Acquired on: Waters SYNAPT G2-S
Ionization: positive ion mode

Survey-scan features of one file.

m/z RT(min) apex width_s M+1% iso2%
109.1014 17.53 3.1e2 29 - -
149.0236 17.59 1.4e3 263 - -
290.1742 17.59 7.6e2 246 - -
584.4715 17.59 7.5e2 169 - -
409.2756 17.59 7.2e2 82 - -
178.1236 17.59 6.8e2 42 - -
813.6123 17.59 6.8e2 36 - -
224.1649 17.59 6.6e2 193 - -
615.1808 17.59 6.3e2 189 - -
815.6253 17.59 6.0e2 57 - -
328.2051 17.59 5.8e2 37 - -
324.1996 17.59 5.3e2 53 - -
202.1802 17.59 4.9e2 61 - -
112.1130 17.59 4.9e2 45 - -
760.5894 17.59 4.6e2 37 - -
194.1169 17.59 4.4e2 37 - -
401.9842 17.59 4.1e2 29 - -
613.1800 17.67 5.1e3 283 - -
371.2266 17.67 1.7e3 258 - -
415.2525 17.67 1.1e3 180 - -
838.2330 17.67 9.7e2 49 - -
815.6510 17.67 9.3e2 94 - -
284.2948 17.67 6.8e2 86 - -
468.3892 17.67 6.4e2 159 - -
212.1645 17.67 6.3e2 196 - -
409.2870 17.67 5.7e2 37 - -
652.4011 17.67 5.2e2 53 - -
236.2011 17.67 5.2e2 71 - -
502.3717 17.67 4.8e2 37 - -
828.6572 17.67 4.4e2 32 - -
641.5892 17.67 3.7e2 61 - -
308.1851 17.73 3.6e3 250 - -
750.5181 17.73 1.3e3 57 - -
177.1123 17.73 1.2e3 262 - -
740.4629 17.73 5.8e2 102 - -
690.1911 17.73 5.4e2 94 - -
103.0760 17.73 5.4e2 206 - -
313.2708 17.73 5.1e2 74 - -
451.3613 17.73 4.2e2 127 - -
228.2322 17.73 3.7e2 29 - -
607.3872 17.79 8.9e2 143 - -
277.1898 17.79 8.2e2 135 - -
239.1483 17.79 7.9e2 99 - -
552.6381 17.79 6.1e2 37 - -
255.2301 17.79 6.0e2 66 - -
499.1510 17.79 5.2e2 78 - -
270.3150 17.79 5.0e2 83 - -
235.1812 17.79 5.0e2 37 - -
747.5434 17.79 4.9e2 34 - -
521.4558 17.79 4.3e2 20 - -
465.3439 17.79 4.1e2 17 - -
224.0627 17.79 3.9e2 24 - -
697.6547 17.79 3.3e2 32 - -
710.2035 17.87 1.1e3 201 - -
693.1754 17.87 7.7e2 152 - -
808.7297 17.87 7.3e2 111 - -
313.3208 17.87 7.2e2 275 - -
665.4566 17.87 7.1e2 82 - -
388.2528 17.87 6.8e2 221 - -
281.1847 17.87 5.8e2 120 - -
842.6679 17.87 5.5e2 54 - -
640.5323 17.87 5.2e2 49 - -
262.1800 17.87 4.8e2 94 - -
111.0923 17.87 4.5e2 41 - -
431.3892 17.87 4.5e2 45 - -
227.2003 17.93 8.9e2 164 - -
822.7439 17.93 7.7e2 49 57 -
543.1365 17.93 5.3e2 41 - -
533.3422 17.93 5.1e2 49 - -
839.6182 17.93 5.1e2 49 - -
224.1278 18.01 8.1e2 329 - -
207.1852 18.01 5.9e2 201 - -
810.7525 18.01 5.6e2 131 - -
797.7390 18.01 4.5e2 54 - -
147.0656 18.01 4.2e2 41 - -
526.4296 18.01 4.0e2 49 - -
579.5319 18.01 3.8e2 62 - -
327.2003 18.07 1.9e3 192 - -
195.1570 18.07 1.0e3 209 - -
363.3089 18.07 9.0e2 86 - -
764.2221 18.07 8.5e2 41 - -
792.6655 18.07 7.6e2 143 - -
256.2629 18.07 7.5e2 206 - -
236.1651 18.07 5.9e2 218 - -
170.1177 18.07 4.9e2 73 - -
760.5738 18.07 4.5e2 36 - -
194.1177 18.07 4.2e2 41 - -
149.0455 18.07 3.5e2 32 - -
228.1012 18.15 8.4e2 152 - -
564.3623 18.15 8.3e2 69 - -
753.2356 18.15 6.6e2 155 - -
814.6193 18.15 6.1e2 17 - -
225.1957 18.15 5.8e2 172 - -
222.0831 18.15 5.7e2 66 - -
570.4547 18.15 5.5e2 118 - -
634.4487 18.15 5.4e2 69 - -
837.5966 18.15 5.3e2 69 - -
628.4899 18.15 5.0e2 42 - -
340.3940 18.15 4.8e2 42 - -
705.4954 18.15 4.5e2 41 - -
